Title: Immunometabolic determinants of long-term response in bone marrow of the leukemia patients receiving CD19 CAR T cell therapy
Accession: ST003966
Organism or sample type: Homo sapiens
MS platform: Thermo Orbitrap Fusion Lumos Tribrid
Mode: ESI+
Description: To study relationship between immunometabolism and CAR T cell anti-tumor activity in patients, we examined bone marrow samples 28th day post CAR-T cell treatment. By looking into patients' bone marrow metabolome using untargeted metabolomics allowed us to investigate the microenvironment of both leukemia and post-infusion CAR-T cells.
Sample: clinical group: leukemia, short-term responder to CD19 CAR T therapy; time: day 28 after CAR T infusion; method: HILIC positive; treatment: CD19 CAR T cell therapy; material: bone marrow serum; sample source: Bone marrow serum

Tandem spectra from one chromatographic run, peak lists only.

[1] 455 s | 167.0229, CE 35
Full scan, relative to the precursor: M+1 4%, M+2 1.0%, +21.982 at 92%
<peaks>
62.981 / 100
167.022 / 5
121.084 / 3
</peaks>

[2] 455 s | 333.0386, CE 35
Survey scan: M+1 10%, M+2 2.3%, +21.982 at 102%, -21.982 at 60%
<peaks>
189.004 / 100
228.997 / 16
62.981 / 9
</peaks>

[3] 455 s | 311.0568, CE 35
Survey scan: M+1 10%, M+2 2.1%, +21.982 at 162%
<peaks>
189.005 / 100
104.992 / 10
148.034 / 9
62.981 / 7
147.003 / 4
103.013 / 3
</peaks>

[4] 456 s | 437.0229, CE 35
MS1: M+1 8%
<peaks>
189.004 / 100
355.020 / 37
191.009 / 6
128.953 / 4
148.034 / 3
</peaks>

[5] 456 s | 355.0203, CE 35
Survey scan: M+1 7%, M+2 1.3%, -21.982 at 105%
<peaks>
189.005 / 100
355.020 / 7
</peaks>

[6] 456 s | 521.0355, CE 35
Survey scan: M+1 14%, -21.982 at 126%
<peaks>
189.005 / 100
521.037 / 6
355.021 / 5
128.953 / 3
</peaks>

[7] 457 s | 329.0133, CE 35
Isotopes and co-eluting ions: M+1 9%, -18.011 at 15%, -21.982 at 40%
<peaks>
189.004 / 100
184.979 / 61
104.992 / 37
82.944 / 19
224.972 / 18
98.984 / 18
228.996 / 14
62.982 / 13
288.120 / 9
108.988 / 8
</peaks>

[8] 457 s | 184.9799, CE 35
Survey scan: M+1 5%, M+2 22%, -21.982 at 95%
<peaks>
62.981 / 100
138.127 / 51
88.098 / 50
169.089 / 46
50.962 / 45
77.997 / 43
64.934 / 42
56.891 / 41
64.945 / 40
</peaks>

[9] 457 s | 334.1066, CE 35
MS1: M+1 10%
<peaks>
170.100 / 100
128.953 / 14
104.992 / 6
169.985 / 4
</peaks>

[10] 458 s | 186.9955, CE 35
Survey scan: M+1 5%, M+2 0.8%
<peaks>
104.992 / 100
</peaks>

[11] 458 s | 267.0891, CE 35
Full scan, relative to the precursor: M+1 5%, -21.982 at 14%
<peaks>
192.056 / 100
180.020 / 84
187.804 / 54
104.984 / 53
159.196 / 52
57.062 / 52
50.037 / 51
119.845 / 51
46.950 / 46
</peaks>

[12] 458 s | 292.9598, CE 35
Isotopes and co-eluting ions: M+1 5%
<peaks>
128.953 / 100
62.981 / 3
</peaks>

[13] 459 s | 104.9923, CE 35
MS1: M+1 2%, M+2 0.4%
<peaks>
58.065 / 100
64.015 / 65
60.081 / 40
44.049 / 39
</peaks>

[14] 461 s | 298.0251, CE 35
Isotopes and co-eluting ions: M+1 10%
<peaks>
134.018 / 100
133.982 / 6
</peaks>

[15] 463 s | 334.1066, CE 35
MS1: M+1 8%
<peaks>
170.100 / 100
128.953 / 17
104.992 / 10
</peaks>

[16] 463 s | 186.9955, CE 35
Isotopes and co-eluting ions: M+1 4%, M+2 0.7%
<peaks>
104.992 / 100
</peaks>

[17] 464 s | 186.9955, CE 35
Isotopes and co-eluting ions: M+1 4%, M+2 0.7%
<peaks>
104.992 / 100
105.995 / 94
112.966 / 28
103.013 / 27
50.979 / 24
51.043 / 24
</peaks>

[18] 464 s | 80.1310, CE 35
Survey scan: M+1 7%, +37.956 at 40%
<peaks>
62.088 / 100
44.046 / 37
60.074 / 25
61.092 / 9
42.042 / 7
58.070 / 5
69.062 / 3
</peaks>

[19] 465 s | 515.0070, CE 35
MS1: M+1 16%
<peaks>
268.998 / 100
104.992 / 98
186.995 / 81
</peaks>

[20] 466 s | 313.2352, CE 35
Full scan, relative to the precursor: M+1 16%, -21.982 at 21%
<peaks>
313.234 / 100
149.601 / 18
149.636 / 18
149.613 / 18
149.590 / 15
149.625 / 14
285.570 / 11
64.382 / 11
98.292 / 11
60.214 / 10
</peaks>

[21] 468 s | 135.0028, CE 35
<peaks>
129.616 / 100
95.049 / 90
62.741 / 88
58.831 / 83
83.643 / 79
96.589 / 76
123.035 / 76
46.790 / 73
43.866 / 72
68.240 / 72
</peaks>

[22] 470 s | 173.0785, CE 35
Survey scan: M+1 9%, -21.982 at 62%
<peaks>
173.078 / 100
86.096 / 68
53.025 / 29
154.806 / 25
111.929 / 24
</peaks>

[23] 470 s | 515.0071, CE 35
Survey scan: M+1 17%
<peaks>
104.992 / 100
268.998 / 98
186.995 / 88
128.953 / 3
</peaks>

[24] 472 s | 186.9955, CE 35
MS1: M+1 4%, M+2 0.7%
<peaks>
104.992 / 100
</peaks>

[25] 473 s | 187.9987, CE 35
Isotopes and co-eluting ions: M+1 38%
<peaks>
105.996 / 100
104.992 / 99
103.013 / 63
110.881 / 49
</peaks>

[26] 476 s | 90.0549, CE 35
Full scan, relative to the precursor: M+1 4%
<peaks>
44.049 / 100
</peaks>

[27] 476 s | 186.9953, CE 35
<peaks>
104.992 / 100
82.147 / 4
178.286 / 4
92.045 / 4
106.605 / 4
48.698 / 4
61.126 / 4
124.597 / 4
67.364 / 4
120.260 / 4
</peaks>

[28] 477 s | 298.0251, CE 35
<peaks>
134.018 / 100
</peaks>

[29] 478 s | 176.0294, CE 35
<peaks>
176.029 / 100
60.080 / 76
85.028 / 70
135.022 / 52
117.054 / 48
89.023 / 36
43.018 / 31
134.019 / 31
59.049 / 29
61.028 / 25
</peaks>

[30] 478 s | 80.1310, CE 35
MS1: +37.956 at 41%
<peaks>
62.088 / 100
44.046 / 35
60.074 / 31
48.074 / 7
61.092 / 6
42.042 / 5
55.035 / 5
51.037 / 5
74.082 / 4
58.888 / 4
</peaks>

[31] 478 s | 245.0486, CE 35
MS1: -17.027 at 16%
<peaks>
134.018 / 100
80.948 / 22
104.992 / 7
</peaks>

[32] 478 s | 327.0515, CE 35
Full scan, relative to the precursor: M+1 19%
<peaks>
134.018 / 100
</peaks>

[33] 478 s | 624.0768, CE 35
<peaks>
447.311 / 100
83.086 / 85
413.316 / 81
179.984 / 76
112.993 / 76
159.134 / 74
243.999 / 72
221.854 / 71
192.239 / 69
434.039 / 67
</peaks>

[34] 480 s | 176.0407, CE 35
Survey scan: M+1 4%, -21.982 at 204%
<peaks>
134.018 / 100
86.993 / 63
62.981 / 31
176.040 / 16
158.030 / 7
118.086 / 6
45.930 / 4
140.167 / 4
172.043 / 4
89.023 / 3
</peaks>

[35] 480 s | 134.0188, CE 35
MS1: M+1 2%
<peaks>
44.049 / 100
45.053 / 37
92.059 / 36
50.935 / 22
125.944 / 20
54.935 / 17
74.950 / 16
</peaks>

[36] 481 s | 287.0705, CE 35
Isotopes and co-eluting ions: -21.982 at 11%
<peaks>
176.041 / 100
134.019 / 73
86.993 / 11
158.030 / 9
62.982 / 3
</peaks>

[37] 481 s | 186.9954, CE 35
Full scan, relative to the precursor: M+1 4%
<peaks>
104.992 / 100
178.291 / 13
50.725 / 5
70.065 / 4
51.856 / 3
83.986 / 3
</peaks>

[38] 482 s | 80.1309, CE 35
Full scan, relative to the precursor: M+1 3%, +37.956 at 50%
<peaks>
62.088 / 100
44.046 / 31
60.074 / 20
42.042 / 8
61.092 / 5
63.933 / 3
</peaks>

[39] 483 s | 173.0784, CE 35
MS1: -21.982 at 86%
<peaks>
86.060 / 100
86.096 / 87
44.049 / 68
173.078 / 54
58.065 / 46
132.065 / 37
106.862 / 29
94.117 / 29
115.118 / 29
46.982 / 28
</peaks>

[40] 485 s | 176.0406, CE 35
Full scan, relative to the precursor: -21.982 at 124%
<peaks>
62.981 / 100
134.018 / 100
86.993 / 55
51.066 / 40
63.094 / 37
165.974 / 36
56.890 / 34
132.162 / 33
40.991 / 33
85.893 / 33
</peaks>

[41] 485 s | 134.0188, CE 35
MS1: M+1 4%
<peaks>
58.065 / 100
134.018 / 76
57.084 / 74
43.977 / 60
85.942 / 55
</peaks>

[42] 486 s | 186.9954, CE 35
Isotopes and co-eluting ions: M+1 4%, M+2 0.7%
<peaks>
104.992 / 100
</peaks>

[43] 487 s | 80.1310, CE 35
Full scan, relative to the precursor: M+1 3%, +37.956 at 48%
<peaks>
62.088 / 100
44.046 / 34
60.074 / 29
42.042 / 11
61.092 / 5
58.070 / 5
48.074 / 5
51.009 / 4
71.951 / 4
55.978 / 4
</peaks>

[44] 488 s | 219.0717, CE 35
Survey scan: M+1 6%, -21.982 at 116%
<peaks>
62.981 / 100
219.071 / 66
95.049 / 5
83.024 / 5
52.016 / 5
</peaks>

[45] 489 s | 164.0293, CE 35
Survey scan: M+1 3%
<peaks>
62.981 / 100
120.003 / 16
164.029 / 7
</peaks>

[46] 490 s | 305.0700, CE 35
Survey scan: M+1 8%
<peaks>
164.029 / 100
120.003 / 30
62.981 / 25
</peaks>

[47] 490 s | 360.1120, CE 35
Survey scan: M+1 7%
<peaks>
219.071 / 100
164.029 / 49
62.981 / 13
120.003 / 12
115.075 / 6
55.018 / 3
</peaks>

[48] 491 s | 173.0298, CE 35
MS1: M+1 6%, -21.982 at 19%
<peaks>
173.029 / 100
86.096 / 10
86.060 / 8
166.973 / 5
61.969 / 5
</peaks>

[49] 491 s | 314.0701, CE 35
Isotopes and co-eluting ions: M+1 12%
<peaks>
173.030 / 100
164.029 / 5
</peaks>

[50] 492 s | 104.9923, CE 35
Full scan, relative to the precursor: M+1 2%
<peaks>
60.081 / 100
58.065 / 90
64.015 / 87
45.033 / 71
44.049 / 64
95.049 / 55
43.018 / 42
79.054 / 40
42.034 / 29
</peaks>

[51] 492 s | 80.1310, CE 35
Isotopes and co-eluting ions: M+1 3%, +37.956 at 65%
<peaks>
62.088 / 100
44.046 / 33
60.074 / 27
42.042 / 7
61.092 / 5
48.074 / 5
51.968 / 5
</peaks>

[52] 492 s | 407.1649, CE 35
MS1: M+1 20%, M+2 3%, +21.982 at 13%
<peaks>
151.047 / 100
</peaks>

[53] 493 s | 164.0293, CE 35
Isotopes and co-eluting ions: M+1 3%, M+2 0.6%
<peaks>
62.981 / 100
120.003 / 16
164.029 / 7
</peaks>

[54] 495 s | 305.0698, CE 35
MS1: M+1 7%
<peaks>
164.029 / 100
120.003 / 29
62.982 / 14
89.060 / 3
</peaks>

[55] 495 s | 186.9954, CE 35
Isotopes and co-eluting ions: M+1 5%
<peaks>
104.992 / 100
70.065 / 17
51.003 / 7
66.066 / 6
54.958 / 5
55.971 / 5
161.817 / 5
116.027 / 5
136.129 / 5
81.053 / 5
</peaks>

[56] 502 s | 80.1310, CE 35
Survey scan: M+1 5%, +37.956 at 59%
<peaks>
62.088 / 100
44.046 / 37
60.074 / 34
42.042 / 10
61.092 / 7
48.074 / 6
63.054 / 5
45.928 / 5
</peaks>

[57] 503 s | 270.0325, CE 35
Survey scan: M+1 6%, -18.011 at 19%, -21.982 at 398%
<peaks>
62.981 / 100
270.032 / 34
52.958 / 15
102.076 / 13
</peaks>

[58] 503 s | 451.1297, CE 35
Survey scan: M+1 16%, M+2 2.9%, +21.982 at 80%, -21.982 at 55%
<peaks>
148.034 / 100
248.050 / 96
</peaks>

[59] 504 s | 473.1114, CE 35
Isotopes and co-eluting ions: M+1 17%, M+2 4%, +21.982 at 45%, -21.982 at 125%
<peaks>
270.032 / 100
226.068 / 14
62.982 / 4
148.034 / 4
</peaks>

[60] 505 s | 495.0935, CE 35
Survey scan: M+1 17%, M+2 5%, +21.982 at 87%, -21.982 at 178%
<peaks>
148.034 / 100
248.050 / 42
270.032 / 7
291.983 / 6
495.093 / 6
395.077 / 5
</peaks>
